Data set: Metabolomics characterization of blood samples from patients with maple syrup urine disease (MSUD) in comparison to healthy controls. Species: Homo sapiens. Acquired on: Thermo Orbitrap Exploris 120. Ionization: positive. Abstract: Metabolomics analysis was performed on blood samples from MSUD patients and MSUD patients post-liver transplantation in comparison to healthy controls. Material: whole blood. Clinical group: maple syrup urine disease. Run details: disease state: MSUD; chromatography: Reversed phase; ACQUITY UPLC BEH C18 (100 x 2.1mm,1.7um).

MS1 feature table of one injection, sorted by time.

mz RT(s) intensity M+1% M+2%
354.879 30 2.7e5 - -
328.769 30 2.6e5 - -
351.796 30 2.5e5 - -
277.864 30 2.4e5 - -
393.781 30 2.3e5 - -
110.071 30 2.3e5 - -
404.699 30 2.2e5 - -
409.755 30 2.2e5 - -
407.758 30 2.1e5 - -
420.673 30 2.0e5 - -
308.784 30 2.0e5 - -
298.918 30 1.9e5 - -
338.905 30 1.5e5 - -
370.853 30 1.4e5 - -
402.702 30 1.4e5 - -
319.848 30 1.3e5 - -
151.048 30 1.3e5 - -
306.938 30 1.3e5 - -
105.104 30 1.2e5 - -
229.155 30 1.1e5 - -
184.073 30 1.4e6 - -
170.854 30 1.4e6 - -
172.851 30 8.8e5 - -
188.139 30 8.7e5 - -
164.128 30 5.9e5 - -
246.917 30 5.5e5 - -
180.003 30 4.8e5 - -
261.928 30 4.6e5 - -
140.068 30 3.5e5 - -
230.810 30 3.5e5 - -
440.628 30 3.2e5 - -
228.813 30 2.6e5 - -
155.043 30 2.5e5 - -
350.918 30 2.5e5 - -
190.823 30 2.5e5 - -
176.894 30 2.5e5 - -
366.892 30 2.4e5 - -
306.787 30 2.2e5 - -
142.048 30 2.0e5 - -
368.889 30 2.0e5 - -
309.058 30 2.0e5 - -
158.021 30 1.9e5 - -
253.936 30 1.8e5 - -
134.118 30 1.8e5 - -
269.910 30 1.8e5 - -
98.920 30 1.7e5 - -
321.884 30 1.7e5 - -
261.889 30 1.6e5 - -
152.032 30 1.4e5 - -
266.931 30 1.3e5 - -
254.019 30 1.3e5 - -
168.006 30 1.2e5 - -
223.972 30 1.1e6 - -
119.090 30 1.1e6 9 -
207.998 30 7.4e5 - -
176.139 30 7.4e5 - -
279.048 30 5.8e5 - -
245.954 30 5.0e5 - -
276.985 30 4.3e5 - -
221.042 30 4.2e5 - -
158.922 30 3.4e5 - -
319.887 30 3.2e5 - -
335.861 30 2.4e5 - -
137.071 30 2.2e5 - -
278.982 30 1.9e5 - -
336.949 30 1.3e5 - -
186.016 31 6.1e5 - -
338.985 31 3.7e5 - -
208.961 31 3.4e5 - -
192.024 31 1.4e5 - -
158.040 31 1.4e5 - -
337.866 31 1.1e5 - -
383.116 31 1.3e6 13 -
170.042 31 6.0e5 - -
298.993 31 3.5e5 - -
198.085 31 3.2e5 - -
378.959 31 2.7e5 - -
263.074 31 2.4e5 - -
205.068 31 2.2e5 - -
268.982 31 2.1e5 - -
283.019 31 2.0e5 - -
121.065 31 1.9e5 - -
319.161 31 1.6e5 - -
253.008 31 1.3e5 - -
210.998 31 1.0e5 - -
204.009 31 1.0e5 - -
133.061 31 1.2e6 4 -
85.029 31 1.2e6 4 -
121.072 31 1.2e6 - -
106.050 31 9.5e5 - -
256.103 31 3.6e5 - -
223.092 31 3.4e5 - -
270.118 31 3.2e5 - -
132.066 31 3.0e5 - -
241.103 31 1.9e5 - -
142.026 31 1.9e5 - -
109.029 31 1.8e5 - -
115.039 31 1.4e5 - -
179.055 31 1.3e5 - -
288.119 31 8.9e4 - -
